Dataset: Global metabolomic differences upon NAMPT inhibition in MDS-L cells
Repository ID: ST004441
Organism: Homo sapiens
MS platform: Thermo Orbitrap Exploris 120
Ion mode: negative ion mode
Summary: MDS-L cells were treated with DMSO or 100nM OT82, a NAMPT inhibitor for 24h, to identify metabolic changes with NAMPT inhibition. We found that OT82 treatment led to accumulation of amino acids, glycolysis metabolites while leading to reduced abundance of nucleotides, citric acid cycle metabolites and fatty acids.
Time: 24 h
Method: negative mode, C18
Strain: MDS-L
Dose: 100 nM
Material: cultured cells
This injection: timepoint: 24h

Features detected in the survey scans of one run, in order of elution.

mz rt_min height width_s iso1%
122.951 3.79 6.8e4 1 -
157.012 3.79 6.1e4 2 -
262.976 3.79 6.0e4 2 -
291.007 3.79 5.9e4 1 -
368.985 3.79 5.7e4 2 -
344.979 3.79 5.2e4 1 -
306.077 3.79 5.0e4 3 -
100.905 3.79 5.0e4 1 -
122.025 3.79 4.9e4 4 -
194.989 3.79 4.8e4 2 -
129.976 3.79 4.8e4 2 -
187.839 3.79 3.5e5 1 -
189.838 3.79 3.3e5 1 -
249.841 3.79 3.0e5 1 -
227.794 3.79 2.3e5 1 -
269.889 3.79 2.2e5 1 -
271.888 3.79 1.8e5 1 -
156.991 3.79 1.6e5 2 -
314.729 3.79 1.1e5 1 -
149.061 3.79 1.1e5 5 -
211.884 3.79 1.0e5 1 -
213.882 3.79 9.6e4 1 -
191.835 3.79 9.4e4 1 -
173.118 3.79 9.3e4 2 -
146.908 3.79 8.7e4 3 -
348.001 3.79 8.1e4 3 -
233.827 3.79 7.9e4 1 -
229.145 3.79 7.8e4 5 -
231.829 3.79 6.5e4 1 -
176.895 3.79 5.0e4 1 -
159.103 3.79 4.8e4 2 -
148.907 3.79 4.2e4 1 -
236.879 3.80 3.4e5 1 -
216.830 3.80 3.3e5 1 -
238.877 3.80 3.2e5 1 -
125.899 3.80 3.1e5 2 -
242.176 3.80 2.9e5 2 -
272.883 3.80 2.6e5 2 -
149.945 3.80 2.5e5 2 -
277.874 3.80 2.4e5 1 -
